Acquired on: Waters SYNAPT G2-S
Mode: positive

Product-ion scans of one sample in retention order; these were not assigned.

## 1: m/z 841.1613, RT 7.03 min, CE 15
110.073, 0.58 | 362.216, 0.85 | 739.693, 0.72 | 739.816, 0.91 |
756.822, 0.79 | 814.067, 0.64 | 829.339, 1.00 | 830.016, 0.83 |
834.354, 0.73 | 839.538, 0.83

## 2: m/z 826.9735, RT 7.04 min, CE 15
132.081, 0.55 | 550.801, 0.75 | 591.320, 0.55 | 622.802, 0.52 |
640.835, 0.60 | 732.663, 0.89 | 745.372, 0.67 | 754.106, 0.58 |
766.266, 1.00 | 822.985, 0.65

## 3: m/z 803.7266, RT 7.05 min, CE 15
184.073, 0.82 | 562.047, 0.62 | 572.078, 0.64 | 623.830, 0.59 |
628.344, 0.72 | 699.891, 0.66 | 715.955, 1.00 | 754.616, 0.64 |
768.266, 0.84 | 801.899, 0.68

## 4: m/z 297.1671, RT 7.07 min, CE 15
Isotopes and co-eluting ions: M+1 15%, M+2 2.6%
52.041, 0.20 | 53.065, 0.31 | 55.956, 0.20 | 61.888, 0.23 |
70.906, 0.19 | 123.917, 0.40 | 184.972, 0.23 | 201.925, 0.30 |
297.164, 0.63 | 297.169, 1.00

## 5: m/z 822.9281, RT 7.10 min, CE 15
86.096, 0.78 | 136.077, 0.57 | 482.208, 0.69 | 613.300, 0.56 |
673.447, 1.00 | 717.298, 0.78 | 753.951, 0.61 | 774.416, 0.63 |
788.906, 0.61 | 794.195, 0.61

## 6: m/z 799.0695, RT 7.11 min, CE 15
184.073, 0.72 | 671.138, 0.74 | 691.092, 0.96 | 711.045, 0.79 |
720.811, 0.83 | 746.665, 1.00 | 765.389, 0.63 | 771.291, 0.67 |
776.284, 0.64 | 789.019, 0.67

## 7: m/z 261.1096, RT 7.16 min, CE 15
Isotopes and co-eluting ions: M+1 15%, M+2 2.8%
67.063, 1.00 | 75.896, 0.47 | 76.930, 0.52 | 79.053, 0.42 |
86.912, 0.49 | 110.851, 0.33 | 121.905, 0.65 | 139.909, 0.32 |
150.899, 0.33 | 222.006, 0.35

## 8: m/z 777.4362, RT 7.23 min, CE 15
84.082, 0.63 | 412.238, 0.80 | 463.135, 0.51 | 518.143, 0.54 |
675.904, 0.47 | 684.879, 1.00 | 706.093, 0.50 | 755.093, 0.74 |
758.533, 0.51 | 768.090, 0.91

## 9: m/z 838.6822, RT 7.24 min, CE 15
86.096, 1.00 | 431.279, 0.63 | 438.285, 0.86 | 752.552, 0.95 |
753.699, 0.68 | 769.045, 0.49 | 774.201, 0.50 | 799.908, 0.53 |
828.059, 0.52 | 835.216, 0.82

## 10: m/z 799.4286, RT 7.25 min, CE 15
120.084, 0.99 | 129.103, 0.54 | 130.066, 0.56 | 242.111, 0.64 |
628.335, 0.53 | 663.777, 0.69 | 706.974, 0.54 | 733.585, 0.87 |
789.021, 1.00 | 789.153, 0.62

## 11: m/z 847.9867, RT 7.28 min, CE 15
85.020, 0.25 | 120.083, 0.27 | 539.423, 0.35 | 795.163, 0.58 |
800.201, 0.48 | 802.943, 0.47 | 808.492, 1.00 | 819.336, 0.34 |
841.056, 0.57 | 843.948, 0.32

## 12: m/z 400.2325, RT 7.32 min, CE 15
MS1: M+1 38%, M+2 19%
88.022, 0.22 | 89.024, 0.02 | 95.084, 0.03 | 160.025, 0.02 |
163.011, 0.02 | 209.155, 0.02 | 256.813, 0.02 | 280.110, 0.02 |
346.225, 0.02 | 400.232, 1.00

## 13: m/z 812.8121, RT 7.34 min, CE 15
110.074, 1.00 | 113.070, 0.85 | 406.182, 0.75 | 526.768, 0.72 |
559.241, 0.88 | 641.281, 0.71 | 650.832, 0.78 | 672.982, 0.89 |
771.698, 0.68 | 800.405, 0.85

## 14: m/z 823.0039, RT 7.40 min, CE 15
110.071, 0.41 | 129.102, 0.54 | 184.046, 0.94 | 531.760, 0.47 |
695.960, 1.00 | 751.960, 0.41 | 763.392, 0.82 | 771.667, 0.41 |
808.618, 0.65 | 820.294, 0.96

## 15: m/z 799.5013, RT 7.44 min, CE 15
114.118, 0.40 | 376.970, 0.43 | 411.196, 0.19 | 557.761, 0.24 |
636.220, 0.19 | 659.166, 0.33 | 728.804, 0.19 | 769.896, 0.39 |
792.078, 0.15 | 799.489, 1.00

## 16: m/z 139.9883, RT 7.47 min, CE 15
87.963, 0.94 | 98.962, 1.00 | 98.980, 0.83 | 100.955, 0.95

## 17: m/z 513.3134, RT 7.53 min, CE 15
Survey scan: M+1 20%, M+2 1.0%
89.061, 0.05 | 144.092, 0.04 | 223.007, 0.04 | 337.237, 0.04 |
337.246, 0.06 | 436.136, 0.04 | 495.052, 0.04 | 496.880, 0.05 |
500.403, 0.04 | 513.312, 1.00

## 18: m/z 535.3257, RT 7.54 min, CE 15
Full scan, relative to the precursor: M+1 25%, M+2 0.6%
148.006, 0.03 | 184.073, 0.09 | 377.417, 0.02 | 386.784, 0.03 |
395.255, 0.04 | 428.828, 0.04 | 484.244, 0.04 | 515.971, 0.05 |
521.290, 0.03 | 535.327, 1.00

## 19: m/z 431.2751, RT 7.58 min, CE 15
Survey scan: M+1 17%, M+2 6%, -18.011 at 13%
144.075, 0.95 | 157.000, 0.55 | 191.076, 0.18 | 208.020, 0.14 |
223.099, 0.51 | 282.176, 0.59 | 315.021, 0.19 | 323.103, 0.15 |
431.271, 0.37 | 431.277, 1.00

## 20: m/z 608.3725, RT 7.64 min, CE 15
53.999, 0.02 | 56.914, 0.03 | 78.083, 0.04 | 98.868, 0.02 |
117.999, 0.03 | 131.893, 0.02 | 139.097, 0.02 | 281.849, 0.02 |
315.300, 0.03 | 608.371, 1.00

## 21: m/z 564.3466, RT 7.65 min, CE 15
142.950, 0.01 | 160.122, 0.01 | 184.072, 0.01 | 386.718, 0.01 |
392.976, 0.02 | 430.772, 0.01 | 520.644, 0.03 | 548.800, 0.01 |
549.262, 0.01 | 564.346, 1.00

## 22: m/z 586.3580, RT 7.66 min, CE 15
116.072, 0.02 | 230.101, 0.02 | 317.088, 0.02 | 339.989, 0.01 |
347.180, 0.01 | 403.220, 0.01 | 513.597, 0.01 | 565.012, 0.02 |
569.987, 0.01 | 586.358, 1.00

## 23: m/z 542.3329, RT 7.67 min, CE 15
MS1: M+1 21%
133.087, 0.02 | 333.189, 0.01 | 400.788, 0.01 | 416.701, 0.01 |
451.246, 0.01 | 480.254, 0.01 | 506.769, 0.01 | 526.888, 0.01 |
527.040, 0.02 | 542.332, 1.00

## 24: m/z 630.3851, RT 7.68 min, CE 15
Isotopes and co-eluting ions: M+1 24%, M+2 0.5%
161.138, 0.04 | 196.002, 0.14 | 403.231, 0.05 | 434.153, 0.04 |
471.043, 0.03 | 499.852, 0.04 | 585.607, 0.03 | 609.367, 0.03 |
623.950, 0.04 | 630.384, 1.00

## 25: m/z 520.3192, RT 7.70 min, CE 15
56.990, 0.04 | 62.089, 0.10 | 68.986, 0.04 | 71.956, 0.04 |
72.091, 0.04 | 89.953, 0.04 | 110.048, 0.06 | 284.055, 0.05 |
290.981, 0.05 | 520.321, 1.00

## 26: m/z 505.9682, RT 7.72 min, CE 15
114.970, 0.07 | 199.094, 0.10 | 300.070, 0.05 | 345.018, 0.09 |
379.010, 0.04 | 388.795, 0.04 | 433.245, 0.07 | 469.290, 0.06 |
503.051, 0.11 | 505.971, 1.00

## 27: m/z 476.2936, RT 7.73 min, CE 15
160.974, 0.05 | 229.143, 0.09 | 230.116, 0.06 | 278.161, 0.08 |
287.926, 0.08 | 304.802, 0.05 | 366.734, 0.06 | 380.892, 0.07 |
461.498, 0.06 | 476.294, 1.00

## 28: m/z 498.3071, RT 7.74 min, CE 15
72.045, 0.05 | 299.766, 0.05 | 315.685, 0.05 | 334.778, 0.05 |
347.241, 0.04 | 353.204, 0.05 | 439.399, 0.04 | 471.907, 0.04 |
483.941, 0.04 | 498.305, 1.00

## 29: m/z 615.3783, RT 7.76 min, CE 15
50.995, 0.02 | 58.999, 0.05 | 71.940, 0.04 | 122.119, 0.04 |
491.079, 0.02 | 498.149, 0.14 | 499.150, 0.03 | 557.160, 0.27 |
558.166, 0.15 | 615.377, 1.00

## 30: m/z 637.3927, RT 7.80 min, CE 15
164.922, 0.01 | 479.065, 0.01 | 518.654, 0.01 | 528.296, 0.01 |
541.743, 0.01 | 558.187, 0.01 | 566.443, 0.01 | 604.037, 0.01 |
631.026, 0.01 | 637.395, 1.00

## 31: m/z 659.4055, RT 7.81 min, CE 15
376.822, 0.06 | 385.117, 0.05 | 410.345, 0.06 | 593.376, 0.05 |
609.339, 0.06 | 617.172, 0.13 | 620.187, 0.06 | 620.712, 0.08 |
659.400, 1.00 | 659.414, 0.96

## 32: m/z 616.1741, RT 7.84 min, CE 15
79.973, 0.07 | 108.866, 0.06 | 272.239, 0.05 | 498.139, 0.11 |
498.148, 0.26 | 519.221, 0.04 | 557.162, 0.38 | 557.179, 0.07 |
558.164, 0.27 | 616.176, 1.00

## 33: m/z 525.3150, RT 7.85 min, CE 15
185.885, 0.04 | 206.759, 0.04 | 287.149, 0.05 | 359.804, 0.10 |
382.793, 0.07 | 399.659, 0.04 | 468.305, 0.05 | 481.988, 0.05 |
485.111, 0.04 | 525.312, 1.00

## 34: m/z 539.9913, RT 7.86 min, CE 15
127.981, 0.13 | 138.066, 0.08 | 160.168, 0.33 | 188.221, 0.22 |
252.906, 0.18 | 365.209, 0.09 | 405.038, 0.09 | 505.313, 0.09 |
517.591, 0.10 | 539.990, 1.00

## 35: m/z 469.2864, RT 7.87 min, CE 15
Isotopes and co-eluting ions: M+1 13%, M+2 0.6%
174.924, 0.04 | 239.118, 0.04 | 275.162, 0.03 | 392.787, 0.04 |
417.162, 0.05 | 428.049, 0.04 | 432.178, 0.04 | 439.301, 0.04 |
447.924, 0.04 | 469.287, 1.00

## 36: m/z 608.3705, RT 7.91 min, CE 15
245.143, 0.01 | 305.066, 0.02 | 382.131, 0.02 | 395.209, 0.01 |
519.796, 0.01 | 556.874, 0.01 | 587.321, 0.01 | 589.021, 0.01 |
589.333, 0.01 | 608.371, 1.00

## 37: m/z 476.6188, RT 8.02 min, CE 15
144.067, 0.50 | 252.192, 0.74 | 319.271, 0.66 | 385.222, 1.00 |
403.227, 0.45 | 416.963, 0.49 | 437.950, 0.58 | 447.023, 0.51 |
447.279, 0.68 | 470.276, 0.46

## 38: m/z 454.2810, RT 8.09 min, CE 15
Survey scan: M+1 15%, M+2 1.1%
102.943, 0.01 | 163.077, 0.01 | 200.111, 0.02 | 212.154, 0.01 |
225.170, 0.01 | 273.766, 0.01 | 435.497, 0.01 | 440.262, 0.01 |
447.259, 0.01 | 454.282, 1.00

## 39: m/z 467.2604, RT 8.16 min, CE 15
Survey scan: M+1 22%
107.046, 0.14 | 145.066, 0.16 | 184.072, 0.53 | 253.087, 0.21 |
260.145, 0.24 | 331.154, 0.16 | 415.019, 0.19 | 425.420, 0.22 |
449.996, 0.15 | 467.263, 1.00

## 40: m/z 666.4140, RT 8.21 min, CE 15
665.439, 0.08 | 665.452, 0.03 | 666.414, 1.00 | 666.454, 0.03 |
666.638, 0.01 | 666.725, 0.02 | 666.741, 0.03 | 666.761, 0.01

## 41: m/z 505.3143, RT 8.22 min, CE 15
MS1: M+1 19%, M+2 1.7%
502.556, 0.01 | 505.315, 1.00

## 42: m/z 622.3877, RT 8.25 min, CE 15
621.417, 0.03 | 622.388, 1.00 | 622.425, 0.01 | 622.434, 0.01 |
622.711, 0.09

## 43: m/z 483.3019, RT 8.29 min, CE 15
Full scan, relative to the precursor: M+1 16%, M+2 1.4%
89.060, 0.01 | 268.935, 0.01 | 320.309, 0.01 | 363.039, 0.01 |
377.776, 0.01 | 438.767, 0.01 | 439.259, 0.01 | 446.767, 0.01 |
478.411, 0.01 | 483.302, 1.00

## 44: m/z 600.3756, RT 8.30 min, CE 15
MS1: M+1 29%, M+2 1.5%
600.375, 1.00

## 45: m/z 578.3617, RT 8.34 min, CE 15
577.389, 0.03 | 578.362, 1.00 | 578.394, 0.02 | 578.686, 0.16

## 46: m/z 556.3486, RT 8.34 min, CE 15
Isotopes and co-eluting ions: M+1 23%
556.349, 1.00

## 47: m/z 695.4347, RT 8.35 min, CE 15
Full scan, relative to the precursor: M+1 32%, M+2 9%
172.166, 0.01 | 695.434, 1.00

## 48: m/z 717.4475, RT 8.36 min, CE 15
695.433, 0.01 | 717.447, 1.00

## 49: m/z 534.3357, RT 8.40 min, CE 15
533.984, 0.01 | 534.303, 0.01 | 534.335, 1.00 | 534.659, 0.27

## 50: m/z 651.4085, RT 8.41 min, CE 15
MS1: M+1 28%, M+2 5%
651.409, 1.00 | 651.738, 0.04

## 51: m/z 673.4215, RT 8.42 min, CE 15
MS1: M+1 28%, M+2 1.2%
651.736, 0.01 | 673.421, 1.00

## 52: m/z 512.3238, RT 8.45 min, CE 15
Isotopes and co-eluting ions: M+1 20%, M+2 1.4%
457.229, 0.02 | 512.323, 1.00

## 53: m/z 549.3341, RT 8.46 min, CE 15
89.059, 0.01 | 115.077, 0.01 | 223.995, 0.01 | 301.160, 0.01 |
447.252, 0.01 | 493.291, 0.01 | 501.802, 0.01 | 505.238, 0.01 |
505.315, 0.03 | 549.334, 1.00

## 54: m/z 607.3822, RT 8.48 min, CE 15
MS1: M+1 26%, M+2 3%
607.383, 1.00 | 607.702, 0.01 | 607.715, 0.02 | 607.755, 0.01 |
607.851, 0.01

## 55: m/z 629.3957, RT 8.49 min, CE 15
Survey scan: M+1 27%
628.383, 0.01 | 628.889, 0.01 | 629.396, 1.00

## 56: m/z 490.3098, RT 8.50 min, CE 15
89.059, 0.01 | 184.076, 0.01 | 445.285, 0.01 | 476.308, 0.01 |
490.309, 1.00

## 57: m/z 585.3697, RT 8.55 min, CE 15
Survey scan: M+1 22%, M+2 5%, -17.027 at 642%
584.021, 0.01 | 584.359, 0.01 | 585.369, 1.00

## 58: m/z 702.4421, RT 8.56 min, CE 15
702.393, 0.01 | 702.443, 1.00

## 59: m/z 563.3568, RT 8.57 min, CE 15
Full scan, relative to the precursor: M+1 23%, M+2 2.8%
104.108, 0.04 | 146.982, 0.01 | 507.247, 0.25 | 508.251, 0.03 |
563.357, 1.00

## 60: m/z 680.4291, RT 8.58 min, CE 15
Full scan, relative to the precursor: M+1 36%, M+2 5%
679.459, 0.03 | 680.429, 1.00 | 680.671, 0.01 | 680.752, 0.04

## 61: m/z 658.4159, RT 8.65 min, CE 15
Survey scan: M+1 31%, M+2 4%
657.400, 0.01 | 658.417, 1.00

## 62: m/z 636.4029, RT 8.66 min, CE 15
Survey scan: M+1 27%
635.423, 0.01 | 635.436, 0.01 | 636.403, 1.00 | 636.727, 0.06

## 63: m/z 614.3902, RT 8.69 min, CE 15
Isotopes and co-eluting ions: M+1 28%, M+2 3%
614.390, 1.00

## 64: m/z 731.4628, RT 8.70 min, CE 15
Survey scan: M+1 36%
730.119, 0.01 | 730.455, 0.01 | 731.463, 1.00

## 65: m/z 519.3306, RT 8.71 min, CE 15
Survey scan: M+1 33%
86.097, 0.01 | 104.109, 0.02 | 125.000, 0.01 | 184.074, 0.09 |
502.324, 0.01 | 519.330, 1.00

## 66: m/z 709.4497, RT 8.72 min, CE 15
709.451, 1.00

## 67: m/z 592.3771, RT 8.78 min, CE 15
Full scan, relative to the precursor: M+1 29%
591.367, 0.01 | 592.378, 1.00 | 592.608, 0.01 | 592.702, 0.25 |
592.760, 0.01

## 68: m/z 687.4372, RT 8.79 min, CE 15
685.753, 0.01 | 687.437, 1.00

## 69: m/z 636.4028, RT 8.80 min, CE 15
505.299, 0.01 | 509.263, 0.02 | 533.328, 0.02 | 608.363, 0.01 |
618.881, 0.01 | 619.182, 0.01 | 622.377, 0.01 | 629.940, 0.02 |
631.702, 0.01 | 636.402, 1.00

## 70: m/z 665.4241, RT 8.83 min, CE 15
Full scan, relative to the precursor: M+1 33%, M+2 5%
664.405, 0.01 | 665.425, 1.00 | 665.745, 0.01

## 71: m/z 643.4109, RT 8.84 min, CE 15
642.064, 0.01 | 642.398, 0.01 | 642.729, 0.01 | 642.790, 0.01 |
642.995, 0.01 | 643.411, 1.00

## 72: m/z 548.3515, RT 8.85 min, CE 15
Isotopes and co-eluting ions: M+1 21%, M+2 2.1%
184.074, 0.02 | 548.352, 1.00

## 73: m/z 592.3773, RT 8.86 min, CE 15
533.259, 0.02 | 541.293, 0.01 | 541.842, 0.01 | 548.675, 0.01 |
554.066, 0.01 | 558.730, 0.01 | 566.102, 0.01 | 579.354, 0.02 |
582.606, 0.01 | 592.378, 1.00

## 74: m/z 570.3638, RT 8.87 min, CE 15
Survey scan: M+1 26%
104.106, 0.02 | 125.000, 0.01 | 133.085, 0.01 | 166.061, 0.01 |
184.073, 0.03 | 374.225, 0.01 | 503.322, 0.01 | 552.335, 0.01 |
570.364, 1.00

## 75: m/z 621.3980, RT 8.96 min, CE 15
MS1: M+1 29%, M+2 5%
621.366, 0.01 | 621.398, 1.00 | 621.635, 0.01

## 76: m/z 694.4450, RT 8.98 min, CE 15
694.101, 0.01 | 694.445, 1.00 | 694.769, 0.02

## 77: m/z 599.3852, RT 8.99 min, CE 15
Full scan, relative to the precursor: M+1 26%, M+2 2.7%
597.711, 0.01 | 599.385, 1.00

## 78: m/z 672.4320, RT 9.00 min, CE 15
89.060, 0.01 | 672.432, 1.00

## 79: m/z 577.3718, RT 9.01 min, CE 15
577.372, 1.00

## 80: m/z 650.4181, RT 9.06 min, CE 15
650.069, 0.02 | 650.082, 0.01 | 650.259, 0.01 | 650.419, 1.00 |
650.456, 0.01 | 650.742, 0.02

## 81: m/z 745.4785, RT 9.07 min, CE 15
744.470, 0.01 | 744.779, 0.01 | 744.969, 0.01 | 745.120, 0.01 |
745.256, 0.01 | 745.426, 0.01 | 745.478, 1.00 | 745.651, 0.01 |
745.844, 0.01 | 745.863, 0.01

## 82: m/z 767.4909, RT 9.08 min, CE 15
89.059, 0.01 | 617.664, 0.01 | 633.408, 0.01 | 639.375, 0.01 |
682.843, 0.01 | 724.956, 0.01 | 749.483, 0.01 | 758.959, 0.01 |
765.076, 0.01 | 767.492, 1.00

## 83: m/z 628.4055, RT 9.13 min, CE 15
89.060, 0.01 | 413.911, 0.01 | 628.406, 1.00

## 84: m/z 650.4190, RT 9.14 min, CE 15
534.029, 0.01 | 622.538, 0.01 | 639.595, 0.01 | 640.012, 0.01 |
650.420, 1.00

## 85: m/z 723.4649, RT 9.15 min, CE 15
89.061, 0.01 | 133.088, 0.01 | 578.685, 0.01 | 705.427, 0.01 |
710.232, 0.01 | 714.766, 0.01 | 723.466, 1.00

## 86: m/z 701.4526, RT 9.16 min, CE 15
89.061, 0.01 | 684.875, 0.01 | 701.454, 1.00

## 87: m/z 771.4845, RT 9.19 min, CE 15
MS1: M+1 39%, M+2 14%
685.376, 0.02 | 771.484, 1.00

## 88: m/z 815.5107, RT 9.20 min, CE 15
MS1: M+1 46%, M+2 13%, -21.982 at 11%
729.392, 0.01 | 729.410, 0.01 | 815.510, 1.00

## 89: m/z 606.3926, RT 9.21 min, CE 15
438.069, 0.01 | 538.311, 0.01 | 553.677, 0.01 | 556.286, 0.01 |
587.366, 0.01 | 587.380, 0.01 | 589.362, 0.01 | 592.609, 0.01 |
595.694, 0.01 | 606.393, 1.00

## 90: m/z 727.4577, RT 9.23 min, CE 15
641.349, 0.02 | 642.353, 0.01 | 727.458, 1.00

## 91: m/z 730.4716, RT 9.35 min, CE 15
89.060, 0.03 | 343.207, 0.01 | 514.102, 0.01 | 608.365, 0.01 |
608.558, 0.01 | 647.253, 0.01 | 716.452, 0.01 | 723.829, 0.01 |
727.967, 0.01 | 730.474, 1.00

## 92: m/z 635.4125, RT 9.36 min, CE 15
133.084, 0.01 | 247.211, 0.01 | 604.986, 0.01 | 613.057, 0.01 |
621.892, 0.01 | 622.177, 0.01 | 622.195, 0.01 | 626.625, 0.01 |
627.374, 0.02 | 635.413, 1.00

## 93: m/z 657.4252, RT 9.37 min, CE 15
133.085, 0.01 | 492.956, 0.01 | 595.581, 0.01 | 616.677, 0.02 |
627.057, 0.01 | 631.336, 0.01 | 636.072, 0.02 | 647.396, 0.02 |
655.120, 0.01 | 657.426, 1.00

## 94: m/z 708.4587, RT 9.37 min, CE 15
87.045, 0.01 | 89.060, 0.03 | 133.087, 0.01 | 680.758, 0.01 |
686.088, 0.02 | 688.433, 0.01 | 697.932, 0.01 | 698.618, 0.01 |
698.977, 0.01 | 708.459, 1.00

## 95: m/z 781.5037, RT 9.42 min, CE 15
89.061, 0.05 | 184.072, 0.04 | 745.070, 0.02 | 759.675, 0.02 |
762.028, 0.02 | 764.489, 0.02 | 768.695, 0.02 | 771.461, 0.03 |
773.304, 0.02 | 781.505, 1.00

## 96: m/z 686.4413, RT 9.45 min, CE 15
89.059, 0.02 | 103.074, 0.01 | 133.086, 0.02 | 586.342, 0.02 |
647.405, 0.01 | 656.805, 0.01 | 661.976, 0.02 | 668.929, 0.01 |
678.905, 0.01 | 686.447, 1.00

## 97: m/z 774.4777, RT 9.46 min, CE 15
696.050, 0.09 | 720.117, 0.09 | 722.141, 0.09 | 753.798, 0.08 |
754.620, 0.09 | 757.149, 0.10 | 759.478, 0.09 | 760.477, 0.10 |
765.673, 0.10 | 774.473, 1.00

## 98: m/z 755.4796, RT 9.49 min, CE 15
89.061, 0.44 | 184.071, 0.64 | 184.076, 0.74 | 712.424, 0.45 |
744.453, 0.40 | 746.793, 0.40 | 747.636, 0.42 | 753.801, 0.49 |
753.979, 0.43 | 755.482, 1.00

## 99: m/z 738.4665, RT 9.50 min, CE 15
89.061, 0.11 | 553.335, 0.08 | 687.425, 0.07 | 690.588, 0.08 |
715.111, 0.10 | 724.602, 0.07 | 727.454, 0.07 | 730.049, 0.08 |
736.466, 0.07 | 738.461, 1.00

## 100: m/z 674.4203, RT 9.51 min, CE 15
89.061, 0.27 | 629.638, 0.12 | 643.209, 0.11 | 648.595, 0.11 |
659.042, 0.13 | 660.078, 0.11 | 672.663, 0.11 | 672.902, 0.13 |
674.414, 1.00 | 674.427, 0.30
